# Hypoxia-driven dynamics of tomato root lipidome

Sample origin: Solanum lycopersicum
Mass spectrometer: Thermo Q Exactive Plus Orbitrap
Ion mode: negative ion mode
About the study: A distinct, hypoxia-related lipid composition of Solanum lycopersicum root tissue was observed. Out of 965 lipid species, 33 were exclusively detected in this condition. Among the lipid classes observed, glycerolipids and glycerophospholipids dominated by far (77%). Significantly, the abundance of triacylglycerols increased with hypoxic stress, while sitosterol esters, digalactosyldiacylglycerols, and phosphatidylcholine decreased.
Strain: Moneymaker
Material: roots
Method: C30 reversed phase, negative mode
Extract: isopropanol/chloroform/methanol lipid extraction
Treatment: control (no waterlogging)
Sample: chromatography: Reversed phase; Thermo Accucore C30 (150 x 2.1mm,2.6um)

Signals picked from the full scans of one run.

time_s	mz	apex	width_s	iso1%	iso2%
1532	299.9192	1.3e5	24	-	-
1532	210.9159	1.2e5	23	-	-
1532	290.8658	1.1e5	23	-	-
1532	288.8650	9.4e4	23	-	-
1532	280.8984	9.3e4	10	-	-
1532	259.9007	8.6e4	21	-	-
1532	294.9504	8.1e4	10	-	-
1532	241.8564	7.6e4	10	-	-
1532	257.9085	7.4e4	24	-	-
1532	168.8353	6.4e4	21	-	-
1532	338.8576	6.0e4	21	-	-
1532	332.8554	5.8e4	22	-	-
1532	303.8986	5.6e4	22	-	-
1534	112.9806	2.8e5	44	-	-
1534	643.1788	1.8e5	28	-	-
1534	271.0162	1.3e5	21	-	-
1534	319.8727	9.3e4	11	-	-
1534	197.9625	8.8e4	21	-	-
1534	228.9938	8.1e4	189	-	-
1534	251.8854	7.9e4	13	-	-
1534	483.1958	6.3e4	24	-	-
1534	144.9587	5.6e4	28	-	-
1535	551.1989	3.0e5	19	-	-
1535	597.1888	2.7e5	23	39	-
1535	115.9154	6.7e4	23	-	-
1535	146.9266	6.1e4	41	-	-
1537	885.6830	2.7e5	8	68	-
1537	127.0387	8.6e4	27	-	-
1537	158.9680	5.7e4	82	-	-
1539	873.6822	7.8e4	6	-	-
1540	722.9733	9.1e4	8	-	-
1542	239.0595	2.4e5	6	-	-
1542	136.8905	2.1e5	18	-	-
1542	313.0788	1.8e5	6	-	-
1542	165.0399	1.5e5	6	-	-
1542	223.0280	1.1e5	6	-	-
1542	193.9311	5.7e4	21	-	-
1544	112.9977	1.0e5	19	-	-
1544	754.6936	6.2e4	8	-	-
1547	868.6804	1.1e5	6	60	-
1548	118.9230	4.9e5	24	-	-
1548	334.8548	9.1e4	28	-	-
1548	150.8885	5.0e4	37	-	-
1550	113.0231	2.7e5	44	-	-
1550	643.1788	1.6e5	24	42	21
1553	190.8587	1.2e5	10	-	-
1553	899.6987	1.1e5	8	61	-
1553	319.8728	9.4e4	16	-	-
1553	241.8564	8.1e4	18	-	-
1553	172.8294	7.7e4	16	-	-
1553	329.9019	6.0e4	18	-	-
1553	243.8535	5.6e4	8	-	-
1555	197.9625	1.9e5	10	-	-
1555	271.0162	1.8e5	18	-	-
1555	170.8324	1.5e5	16	-	-
1555	280.8984	1.1e5	8	-	-
1555	163.8394	1.1e5	13	-	-
1555	294.9505	1.1e5	10	-	-
1555	165.8364	9.9e4	13	-	-
1555	168.8353	8.8e4	16	-	-
1555	251.8853	7.8e4	19	-	-
1555	195.0245	5.4e4	13	-	-
1555	192.8559	5.1e4	13	-	-
1555	154.9728	5.0e4	13	-	-
1560	887.6988	2.8e5	8	58	-
1560	641.5887	5.3e4	10	-	-
1561	313.0787	1.2e5	6	-	-
1561	239.0598	1.0e5	10	-	-
1561	165.0400	7.3e4	8	-	-
1563	112.9976	7.0e4	11	-	-
1565	118.9229	4.9e5	31	-	-
1565	597.1889	2.7e5	21	-	-
1565	583.1363	7.0e4	8	-	-
1565	309.2074	6.7e4	440	-	-
1568	193.9309	5.8e4	13	-	-
1569	211.8502	1.0e5	29	-	-
1569	194.8531	5.7e4	15	-	-
1571	196.8539	7.1e4	26	-	-
1573	112.9804	2.7e5	32	-	-
1573	214.8511	1.2e5	23	-	-
1573	135.8936	7.8e4	28	-	-
1574	112.9445	2.0e5	24	-	-
1574	882.6957	1.4e5	6	-	-
1574	180.8587	1.2e5	26	-	-
1577	239.0596	1.5e5	6	-	-
1577	313.0788	1.0e5	5	-	-
1577	165.0400	9.1e4	8	-	-
1577	223.0280	5.9e4	8	-	-
1577	177.8836	5.1e4	29	-	-
1579	913.7146	2.8e5	10	61	-
1582	887.6984	8.1e4	6	-	-
1582	565.5566	5.8e4	62	-	-
1582	190.9277	5.6e4	221	-	-
1584	112.9804	2.6e5	62	-	-
1584	330.8571	6.6e4	47	-	-
1586	437.2059	3.2e5	32	-	-
1586	597.1890	2.6e5	21	32	7
1586	112.9726	5.3e4	16	-	-
1589	280.8984	1.8e5	10	-	-
1589	319.8729	1.7e5	10	-	-
1589	260.9164	1.2e5	88	-	-
1589	192.8559	7.6e4	10	-	-
1589	329.9017	7.4e4	15	-	-
1589	583.1365	5.4e4	19	-	-
1589	321.8699	5.2e4	7	-	-
1589	328.9040	5.0e4	10	-	-
1590	197.9626	5.7e5	6	-	-
1590	551.1989	5.3e5	15	26	4
1590	170.8324	2.8e5	10	-	-
1590	241.8564	2.7e5	6	-	-
1590	224.8799	2.4e5	71	-	-
1590	261.9142	2.3e5	115	-	-
1590	163.8393	2.3e5	13	-	-
1590	154.9727	2.1e5	6	-	-
1590	195.0244	1.9e5	6	-	-
1590	188.8871	1.8e5	190	-	-
1590	246.8524	1.5e5	8	-	-
1590	243.8535	1.4e5	8	-	-
1590	190.8586	1.4e5	10	-	-
1590	183.8971	1.2e5	41	-	-
1590	251.8853	1.1e5	8	-	-
1590	186.8873	1.1e5	86	-	-
1590	129.8781	8.7e4	10	-	-
1590	173.8682	8.5e4	10	-	-
1590	250.8471	7.7e4	7	-	-
1590	293.0494	6.8e4	10	-	-
1590	167.8333	6.8e4	13	-	-
1590	320.0600	6.6e4	10	-	-
1590	268.8757	6.6e4	8	-	-
1590	175.8653	6.2e4	13	-	-
1590	262.9118	5.9e4	44	-	-
1590	131.8751	5.8e4	11	-	-
1590	332.8268	5.4e4	18	-	-
1592	220.8771	3.9e5	88	-	-
1592	216.8792	3.2e5	184	-	-
1592	190.8876	2.7e5	213	-	-
1592	221.8784	2.3e5	88	-	-
1592	218.8775	2.1e5	174	-	-
1592	239.0595	2.0e5	6	-	-
1592	165.0400	1.5e5	6	-	-
1592	313.0788	1.3e5	6	-	-
1592	189.8883	1.1e5	47	-	-
1592	223.0281	9.4e4	6	-	-
1592	158.8922	8.9e4	57	-	-
1600	112.9457	2.0e5	11	-	-
1602	112.9977	7.9e4	44	-	-
1603	184.8890	1.6e5	216	-	-
1605	239.0596	1.6e5	6	-	-
1605	313.0788	1.4e5	6	-	-
1607	134.8935	3.4e5	21	-	-
1607	113.0235	2.2e5	29	-	-
1608	927.7301	1.6e5	8	50	-
1612	112.9809	2.6e5	24	-	-
1613	915.7305	1.4e5	7	66	-
1613	438.2095	7.3e4	11	-	-
1615	180.8832	8.1e4	29	-	-
1618	112.9976	8.0e4	28	-	-
1620	113.0238	2.0e5	10	-	-
1620	927.7306	1.2e5	7	84	-
1621	192.8897	1.2e5	62	-	-
1621	243.8535	1.2e5	13	-	-
1621	129.8781	7.4e4	11	-	-
1621	167.8333	7.2e4	13	-	-
1621	174.8282	6.5e4	15	-	-
1623	172.8292	1.4e5	16	-	-
1623	384.9356	5.4e4	11	-	-
1623	268.8758	5.1e4	13	-	-
1625	154.9727	2.6e5	10	-	-
1625	165.8364	2.4e5	13	-	-
1625	195.0244	2.3e5	10	-	-
1625	241.8564	1.9e5	13	-	-
1625	264.9345	9.8e4	11	-	-
1626	239.0597	1.8e5	8	-	-
1626	313.0788	1.2e5	7	-	-
1626	165.0400	9.6e4	8	-	-
1628	112.9907	5.8e4	11	-	-
1629	112.9729	5.4e4	7	-	-
1631	915.7303	2.4e5	8	-	-
1636	113.0236	2.4e5	13	-	-
1636	313.0788	1.2e5	6	-	-
1639	112.9804	2.4e5	42	-	-
1642	941.7454	3.9e5	6	66	-
1644	438.2096	6.6e4	13	-	-
1644	112.9967	5.9e4	39	-	-
1651	955.7610	4.3e5	8	58	26
1652	929.7458	1.9e5	8	64	-
1652	248.8494	1.4e5	65	-	-
1652	250.8472	7.8e4	54	-	-
1654	239.0596	1.6e5	8	-	-
1654	313.0788	9.9e4	8	-	-
1654	165.0399	9.9e4	6	-	-
1654	223.0281	6.6e4	10	-	-
1655	943.7609	4.2e5	6	58	20
1655	158.9772	8.7e4	15	-	-
1657	103.0386	2.0e5	861	-	-
1660	397.8891	6.5e4	94	-	-
1662	955.7611	5.2e5	6	59	19
1662	246.8525	1.3e5	73	-	-
1665	112.9809	2.4e5	15	-	-
1672	943.7612	3.9e5	7	52	-
